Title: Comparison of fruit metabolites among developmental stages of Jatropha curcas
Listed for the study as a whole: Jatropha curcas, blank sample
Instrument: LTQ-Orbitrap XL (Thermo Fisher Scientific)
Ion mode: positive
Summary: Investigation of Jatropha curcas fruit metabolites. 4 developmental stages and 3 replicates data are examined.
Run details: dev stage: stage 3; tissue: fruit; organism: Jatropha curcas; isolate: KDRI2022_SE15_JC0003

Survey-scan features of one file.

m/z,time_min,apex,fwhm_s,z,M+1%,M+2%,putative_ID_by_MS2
150.076,5.77,1.3e6,9,-,-,-,
134.045,5.80,3.8e7,9,1,3,1,
148.080,5.80,9.4e5,5,1,4,-,
394.075,5.80,9.1e5,9,1,10,-,
164.092,5.80,5.7e5,9,-,-,-,
267.082,5.80,4.7e5,7,-,-,-,
130.050,5.83,4.8e6,10,1,5,1,
134.047,5.83,4.9e5,9,-,-,-,
134.042,5.83,4.6e5,7,-,-,-,
147.076,5.86,3.7e7,8,1,6,1,
121.122,5.86,1.8e6,7,-,-,-,
185.032,5.86,1.3e6,8,-,-,-,
293.146,5.86,8.0e5,5,-,-,-,
130.050,5.89,4.3e6,8,1,5,1,
104.071,5.89,7.3e5,5,-,-,-,
103.112,5.89,5.1e5,13,-,-,-,
104.107,5.91,8.1e6,6,-,-,-,
120.066,5.91,4.9e6,6,1,5,-,
121.122,5.91,1.9e6,20,-,-,-,
120.066,5.94,5.9e6,8,1,4,-,
261.037,5.94,2.5e6,8,1,6,2,
184.073,5.94,1.6e6,8,1,7,-,
145.050,5.94,1.2e6,5,-,-,-,
102.055,5.94,6.2e5,8,1,5,-,
476.161,5.94,4.6e5,10,1,11,-,
104.107,5.96,2.3e7,5,1,6,-,
104.107,5.99,2.5e7,10,1,5,-,
148.060,5.99,2.1e7,5,1,0,1,C5H10NO4+
104.071,5.99,2.1e7,8,1,4,-,
163.060,5.99,3.7e6,5,-,-,-,
134.081,5.99,1.2e6,8,1,6,-,
148.061,6.02,2.1e7,12,1,0,1,C5H10NO4+
104.107,6.02,1.9e7,7,1,7,-,
149.064,6.02,1.1e6,10,1,16,-,
127.039,6.05,2.2e6,5,-,-,-,
343.124,6.08,4.3e6,12,1,14,2,
223.118,6.08,2.3e6,33,1,9,1,
241.128,6.08,5.8e5,15,1,9,-,
163.060,6.10,9.4e6,19,1,6,-,
258.110,6.10,1.3e6,9,1,8,-,
417.161,6.10,8.1e5,9,1,16,-,
255.108,6.10,5.7e5,10,1,9,-,
145.050,6.13,9.5e6,9,1,7,1,
102.091,6.13,1.3e6,9,-,-,-,
490.177,6.13,5.8e5,19,-,-,-,
127.039,6.16,4.5e6,32,1,6,1,
325.113,6.19,8.4e7,12,1,13,2,
145.050,6.19,1.0e7,23,1,7,1,
289.092,6.19,6.2e6,12,1,13,1,
649.219,6.19,2.5e6,10,1,23,5,
271.082,6.19,1.8e6,12,1,13,-,
487.166,6.19,1.6e6,14,1,20,2,
259.081,6.19,1.1e6,12,1,12,-,
253.071,6.19,8.9e5,12,1,13,-,
307.103,6.19,8.3e5,12,1,11,-,
223.060,6.19,5.6e5,12,1,11,-,
363.069,6.19,5.2e5,10,1,12,5,
342.140,6.22,2.1e6,12,1,12,2,
325.121,6.22,6.0e5,10,1,11,-,
325.104,6.22,5.0e5,12,1,16,-,
198.097,6.25,3.5e6,23,1,7,1,
204.087,6.28,2.6e7,11,1,8,1,
153.076,6.28,5.9e5,12,-,-,-,
219.027,6.30,3.4e6,19,1,7,7,
180.087,6.30,2.5e6,16,1,6,-,
385.092,6.30,1.4e6,11,1,12,-,
203.053,6.30,7.1e5,16,1,8,-,
177.062,6.30,5.3e5,9,-,-,-,
290.076,6.30,5.1e5,9,2,24,-,
146.081,6.34,1.2e6,9,1,6,-,
176.092,6.34,8.6e5,9,1,8,-,
129.066,6.37,5.1e6,7,1,5,-,
381.079,6.37,3.6e6,31,-,-,-,
255.107,6.40,3.3e6,9,1,11,2,
272.134,6.40,1.4e6,9,1,10,-,
134.081,6.40,1.2e6,18,1,6,-,
293.063,6.40,7.1e5,9,1,11,-,
163.060,6.42,6.1e6,26,-,-,-,
116.071,6.45,1.0e6,5,-,-,-,
522.203,6.45,9.0e5,25,1,23,4,
388.181,6.45,7.4e5,11,1,15,-,
505.176,6.45,6.4e5,14,1,18,-,
543.132,6.45,4.5e5,28,1,20,-,
343.124,6.48,2.8e6,18,1,13,2,
174.076,6.48,1.1e6,9,1,7,-,
685.240,6.48,7.8e5,16,1,25,5,
523.187,6.48,4.8e5,13,1,17,-,
102.091,6.51,2.4e6,23,-,-,-,
160.097,6.51,2.3e6,5,1,12,-,
103.112,6.51,6.2e5,30,-,-,-,
360.150,6.55,8.5e6,27,1,13,2,
145.050,6.55,6.1e6,51,-,-,-,
702.267,6.55,1.4e6,22,1,30,7,
458.187,6.55,8.0e5,9,1,20,-,
148.097,6.55,7.9e5,13,1,6,-,
1044.384,6.55,7.4e5,18,1,38,15,
723.196,6.55,6.0e5,27,-,-,-,
116.071,6.58,7.0e6,7,1,6,-,
160.097,6.58,3.9e6,7,1,7,1,
153.076,6.58,2.4e6,9,1,5,-,
365.105,6.58,5.8e5,29,1,12,-,
593.193,6.58,5.7e5,9,1,21,-,
315.129,6.61,1.6e6,9,1,11,-,
161.092,6.61,7.2e5,11,1,7,-,
205.118,6.64,1.9e6,9,1,9,-,
222.097,6.64,5.1e5,11,1,10,-,
117.055,6.64,4.8e5,13,-,-,-,
770.154,6.64,4.5e5,11,1,22,-,
193.071,6.67,2.5e6,12,1,7,-,
138.055,6.67,1.2e6,8,-,-,-,
428.037,6.67,8.3e5,19,1,13,-,
335.064,6.67,6.5e5,8,-,-,-,
210.097,6.67,5.6e5,10,-,-,-,
242.087,6.77,3.1e6,21,1,8,2,
263.016,6.77,2.8e6,19,1,7,8,
189.039,6.77,1.0e6,21,1,8,-,
224.077,6.77,9.6e5,19,1,7,-,
247.043,6.77,7.5e5,17,1,6,-,
207.050,6.77,7.1e5,21,1,7,-,
225.061,6.77,6.5e5,21,1,7,-,
138.055,6.80,1.5e7,8,1,7,-,
372.545,6.83,6.9e5,9,2,29,-,
162.113,6.83,6.1e5,9,-,-,-,
263.087,6.83,4.7e5,9,-,-,-,
744.083,6.83,4.6e5,9,1,19,-,
175.108,6.86,1.2e7,6,1,12,1,
102.091,6.86,2.4e6,17,-,-,-,
238.038,6.89,8.5e5,9,-,-,-,
255.098,6.92,1.1e6,10,1,9,-,
102.092,6.99,2.1e6,12,-,-,-,
385.092,6.99,6.2e5,17,1,12,-,
121.122,7.05,2.2e6,26,-,-,-,
146.045,7.05,1.4e6,10,-,-,-,
256.082,7.05,9.3e5,10,1,12,-,
210.061,7.05,8.7e5,8,-,-,-,
330.139,7.05,8.2e5,10,1,14,-,
325.043,7.05,6.9e5,8,-,-,-,
102.091,7.09,2.8e6,13,-,-,-,
244.093,7.09,1.9e6,6,-,-,-,
348.070,7.09,1.5e6,6,1,8,-,
664.117,7.09,1.4e6,6,-,-,-,
725.235,7.09,1.3e6,6,1,28,-,
662.214,7.09,6.5e5,8,1,32,-,
232.118,7.09,6.4e5,6,-,-,-,
444.171,7.09,5.4e5,7,-,-,-,
475.166,7.09,5.0e5,8,-,-,-,
112.051,7.09,4.9e5,6,-,-,-,
136.062,7.12,5.9e6,5,1,5,-,
160.097,7.12,5.5e6,5,1,8,-,
332.562,7.12,1.9e6,7,-,-,-,
174.076,7.12,1.4e6,7,1,6,-,
265.092,7.12,1.0e6,7,-,-,-,
238.092,7.12,8.4e5,7,-,-,-,
340.124,7.12,8.2e5,7,-,-,-,
148.097,7.12,5.3e5,7,-,-,-,
307.083,7.15,5.9e6,9,-,-,-,
144.102,7.15,3.9e6,5,1,12,-,
307.585,7.15,1.0e6,9,-,-,-,
130.086,7.15,7.1e5,7,1,6,-,
308.081,7.15,5.2e5,9,2,25,-,
118.086,7.18,7.7e6,5,1,5,-,
293.008,7.18,2.3e6,17,1,8,3,
332.134,7.24,8.1e5,13,1,14,-,
473.072,7.24,6.1e5,51,1,14,4,
145.050,7.27,3.5e6,12,-,-,-,
339.050,7.33,8.3e5,54,1,13,3,
609.280,7.37,1.9e6,368,1,39,-,
145.050,7.43,2.9e6,6,-,-,-,
180.087,7.43,7.7e5,26,-,-,-,
198.097,7.47,1.6e6,132,-,-,-,
385.092,7.47,5.0e5,92,-,-,-,
145.050,7.57,2.9e6,12,-,-,-,
102.091,7.67,2.5e6,12,-,-,-,
121.122,7.71,2.3e6,10,-,-,-,
102.091,7.74,3.0e6,33,-,-,-,
127.039,7.74,1.0e6,8,-,-,-,
180.087,7.77,6.3e5,34,-,-,-,
118.086,7.81,5.5e5,10,-,-,-,
145.050,7.88,2.8e6,20,-,-,-,
204.992,7.88,4.8e5,54,1,8,-,
103.112,7.91,8.4e5,14,-,-,-,
118.086,7.91,6.9e5,10,1,7,-,
121.122,8.01,2.6e6,26,-,-,-,
158.003,8.01,8.7e5,35,-,-,-,
145.050,8.11,2.4e6,8,-,-,-,
158.003,8.18,1.0e6,14,-,-,-,
102.091,8.21,2.9e6,18,-,-,-,
121.122,8.21,2.6e6,8,-,-,-,
103.112,8.21,9.7e5,26,-,-,-,
222.061,8.31,7.7e5,28,1,9,-,
102.091,8.34,3.1e6,10,-,-,-,
121.122,8.34,2.8e6,16,-,-,-,
102.091,8.41,2.6e6,8,-,-,-,
121.122,8.41,2.5e6,6,-,-,-,
163.060,8.48,1.6e6,16,-,-,-,
102.091,8.58,2.8e6,14,-,-,-,
121.122,8.58,2.6e6,8,-,-,-,
103.112,8.61,8.4e5,16,-,-,-,
102.091,8.64,2.7e6,8,-,-,-,
163.060,8.64,1.8e6,16,-,-,-,
127.039,8.64,8.7e5,10,-,-,-,
158.003,8.68,1.1e6,26,1,5,-,
145.050,8.71,2.3e6,18,-,-,-,
103.112,8.74,8.8e5,16,-,-,-,
158.003,8.77,1.1e6,25,-,-,-,
121.122,8.91,2.4e6,12,-,-,-,
145.050,8.91,2.1e6,12,-,-,-,
397.056,8.91,4.8e5,46,-,-,-,
102.091,8.97,2.7e6,5,-,-,-,
175.024,9.00,8.2e5,17,1,6,-,
210.061,9.03,3.6e6,21,1,7,1,
409.019,9.06,2.4e6,17,1,12,2,
215.016,9.06,8.9e5,15,1,5,-,
230.990,9.06,8.7e5,21,1,7,6,
103.112,9.06,8.7e5,19,-,-,-,
262.998,9.06,8.7e5,32,1,8,3,
121.122,9.09,2.7e6,17,-,-,-,
193.034,9.09,1.4e6,18,1,6,2,
540.612,9.12,4.7e5,349,3,86,-,
102.091,9.31,3.1e6,40,-,-,-,
163.060,9.31,1.5e6,14,-,-,-,
144.102,9.31,1.0e6,14,1,7,-,
103.112,9.38,9.8e5,10,-,-,-,
121.122,9.48,3.3e6,26,-,-,-,
158.003,9.48,1.2e6,24,-,-,-,
103.112,9.48,1.1e6,8,1,7,-,
177.034,9.51,5.1e5,12,-,-,-,
102.091,9.55,2.4e6,8,-,-,-,
145.050,9.55,2.0e6,23,-,-,-,
127.039,9.55,7.4e5,30,-,-,-,
103.112,9.58,1.1e6,22,1,7,-,
348.070,9.58,4.7e5,8,-,-,-,
136.062,9.61,1.2e7,5,1,5,-,
150.058,9.61,2.7e6,5,1,4,4,
332.562,9.61,9.9e5,7,2,22,-,
664.117,9.61,5.6e5,7,-,-,-,
102.091,9.67,2.4e6,7,-,-,-,
222.061,9.67,1.5e6,7,1,8,-,
265.092,9.67,6.9e5,9,1,9,-,
210.061,9.70,6.6e6,9,1,6,2,
409.019,9.70,3.5e6,9,1,13,2,
193.034,9.70,2.5e6,11,1,7,2,
175.024,9.70,1.5e6,11,1,6,-,
215.016,9.73,1.0e6,13,1,5,-,
230.990,9.73,8.9e5,11,1,7,7,
102.091,9.76,3.1e6,15,-,-,-,
145.050,9.76,1.8e6,13,-,-,-,
262.998,9.76,9.3e5,14,1,9,-,
121.122,9.82,2.6e6,14,-,-,-,
158.003,9.92,1.3e6,18,-,-,-,
188.128,9.92,4.9e5,14,1,11,-,
102.091,9.95,3.4e6,12,-,-,-,
145.050,9.95,1.8e6,21,-,-,-,
127.039,10.05,6.9e5,16,-,-,-,
177.034,10.05,4.7e5,20,-,-,-,
121.122,10.09,2.7e6,8,-,-,-,
145.050,10.09,1.8e6,12,-,-,-,
158.003,10.15,1.4e6,45,-,-,-,
163.060,10.19,1.1e6,20,-,-,-,
145.050,10.29,1.7e6,95,-,-,-,
103.112,10.29,9.7e5,16,-,-,-,
127.039,10.35,6.5e5,16,-,-,-,
163.060,10.42,1.1e6,29,-,-,-,
127.039,10.45,6.4e5,21,-,-,-,
307.083,10.55,3.0e6,13,2,22,-,
177.034,10.58,5.4e5,13,1,6,-,
102.091,10.61,3.1e6,35,1,7,-,
121.122,10.61,2.8e6,33,-,-,-,
810.415,10.61,2.8e6,358,2,93,-,
103.112,10.74,9.3e5,23,-,-,-,
121.122,10.81,2.8e6,10,-,-,-,
127.039,10.81,5.4e5,8,-,-,-,
163.060,10.84,1.1e6,12,-,-,-,
121.122,10.91,2.6e6,8,-,-,-,
103.112,10.94,9.6e5,34,-,-,-,
177.034,10.94,5.3e5,20,-,-,-,
158.003,11.01,1.5e6,30,1,5,-,
127.039,11.01,6.0e5,14,-,-,-,
113.035,11.08,5.9e5,34,-,-,-,
121.122,11.11,2.6e6,16,-,-,-,
127.039,11.21,6.0e5,37,-,-,-,
121.122,11.34,2.6e6,28,-,-,-,
163.060,11.41,1.0e6,28,-,-,-,
158.003,11.54,1.5e6,23,-,-,-,
221.092,11.54,6.0e5,14,1,11,-,
132.102,11.57,1.2e6,18,-,-,-,
113.035,11.60,2.2e6,11,1,4,-,
132.102,11.63,4.1e6,10,1,10,-,
245.077,11.63,2.9e6,10,1,10,1,
103.112,11.67,6.1e5,15,-,-,-,
132.102,11.73,5.6e6,10,1,7,-,
121.122,11.73,2.0e6,11,-,-,-,
132.102,11.76,4.9e6,8,1,8,1,
158.003,11.76,1.2e6,11,-,-,-,
145.050,11.76,1.2e6,15,-,-,-,
103.112,11.83,7.4e5,32,-,-,-,
182.081,11.89,1.8e6,11,-,-,-,
158.003,11.95,1.4e6,8,-,-,-,
121.122,11.98,2.0e6,26,-,-,-,
102.091,12.05,2.9e6,13,-,-,-,
182.081,12.08,4.6e6,10,1,9,1,
176.092,12.18,4.8e5,13,1,8,-,
132.102,12.21,7.6e6,7,1,7,-,C6H14NO2+
315.071,12.21,5.0e5,11,1,14,-,
132.102,12.24,6.2e6,7,1,8,-,C6H14NO2+
145.050,12.27,1.6e6,32,-,-,-,
163.060,12.27,6.5e5,7,-,-,-,
202.144,12.33,1.5e6,11,1,10,-,
268.104,12.39,1.4e7,9,1,10,1,C10H14N5O4+
177.034,12.42,4.6e5,21,-,-,-,
103.112,12.45,6.0e5,110,-,-,-,
403.045,12.58,7.3e5,27,-,-,-,
355.064,12.58,5.3e5,27,1,15,-,
350.108,12.61,8.0e6,21,1,15,2,
102.091,12.61,3.1e6,38,-,-,-,
527.061,12.61,8.6e5,23,1,26,-,
171.029,12.64,9.4e5,12,-,-,-,
163.060,12.64,6.5e5,26,-,-,-,
284.099,12.71,1.7e6,12,1,11,-,
687.138,12.71,7.1e5,19,1,30,7,
333.082,12.74,6.6e6,19,1,14,2,
325.113,12.74,2.2e6,16,1,14,2,
665.156,12.74,1.9e6,18,1,26,6,
495.134,12.74,1.4e6,16,1,22,3,
487.166,12.74,5.9e5,12,1,20,-,
378.139,12.74,5.5e5,16,1,18,-,
649.219,12.74,5.3e5,12,1,28,7,
682.183,12.77,3.5e6,19,1,29,-,
286.092,12.84,1.2e6,10,1,15,-,
476.097,12.84,4.9e5,10,1,18,-,
102.091,12.97,2.7e6,8,-,-,-,
145.050,13.00,9.3e5,10,-,-,-,
102.091,13.04,3.2e6,22,-,-,-,
158.003,13.04,1.4e6,10,-,-,-,
145.050,13.17,9.0e5,89,-,-,-,
298.149,13.20,5.5e5,8,1,12,-,
315.071,13.23,2.7e6,14,1,14,1,
333.081,13.23,1.0e6,14,1,13,2,
286.092,13.36,9.7e5,8,1,13,-,
124.039,13.36,5.6e5,8,-,-,-,
102.091,13.40,3.0e6,24,-,-,-,
121.122,13.40,1.2e6,56,-,-,-,
102.091,13.69,2.8e6,8,-,-,-,
158.003,13.72,2.0e6,10,-,-,-,
177.034,13.72,5.1e5,45,-,-,-,
286.092,13.76,1.5e6,10,1,12,-,
315.071,13.82,2.4e6,13,1,13,2,
333.081,13.82,1.0e6,9,1,15,-,
102.091,13.85,3.0e6,44,-,-,-,
177.034,14.01,5.2e5,40,-,-,-,
810.415,14.04,2.6e6,392,2,88,-,
158.003,14.04,2.0e6,15,-,-,-,
245.065,14.17,2.5e6,9,1,10,2,
227.055,14.17,1.1e6,9,1,10,-,
209.044,14.17,9.1e5,9,1,9,-,
139.039,14.17,4.9e5,9,1,6,-,
345.081,14.20,5.1e6,11,1,15,1,
262.092,14.20,9.4e5,9,1,9,-,
121.086,14.20,6.9e5,6,1,7,-,
166.086,14.20,6.8e5,9,1,8,-,
406.035,14.33,1.1e6,10,1,16,-,
282.019,14.33,8.5e5,13,1,11,-,
425.066,14.33,6.7e5,10,1,18,-,
254.139,14.33,6.1e5,10,1,15,-,
540.612,14.36,5.1e5,392,3,88,-,
102.091,14.45,3.4e6,14,-,-,-,
430.065,14.49,9.9e5,12,1,14,4,
413.038,14.49,6.5e5,10,1,16,-,
158.003,14.52,1.8e6,10,-,-,-,
177.034,14.56,5.0e5,13,-,-,-,
102.091,14.62,2.9e6,9,-,-,-,
506.151,14.62,5.1e5,9,1,18,-,
166.086,14.65,1.2e7,7,1,10,-,
158.003,14.71,2.1e6,15,-,-,-,
811.417,14.74,1.1e6,389,-,-,-,
177.034,14.74,5.5e5,24,1,6,-,
102.091,14.77,3.0e6,15,-,-,-,
240.180,14.80,7.4e5,9,1,12,-,
195.123,14.83,5.8e5,9,1,7,-,
102.091,14.93,2.9e6,9,-,-,-,
145.050,14.93,7.6e5,11,-,-,-,
102.091,15.02,2.8e6,7,-,-,-,
220.118,15.08,6.1e6,9,1,9,1,
145.050,15.27,7.2e5,28,-,-,-,
102.091,15.40,2.6e6,9,-,-,-,
158.003,15.40,2.2e6,49,-,-,-,
177.034,15.43,5.9e5,28,-,-,-,
761.213,15.49,5.8e5,9,1,30,7,
158.003,15.55,2.1e6,9,-,-,-,
121.122,15.64,7.1e5,17,-,-,-,
158.003,15.68,2.2e6,11,-,-,-,
177.034,15.68,5.3e5,15,1,9,-,
102.091,15.71,3.1e6,54,-,-,-,
177.034,15.77,5.3e5,9,-,-,-,
121.122,15.80,6.7e5,62,-,-,-,
145.050,15.80,6.6e5,24,-,-,-,
289.071,15.86,6.1e5,9,1,14,-,
236.184,15.89,9.9e5,619,-,-,-,
102.091,15.92,2.9e6,9,-,-,-,
158.003,15.92,2.3e6,24,-,-,-,
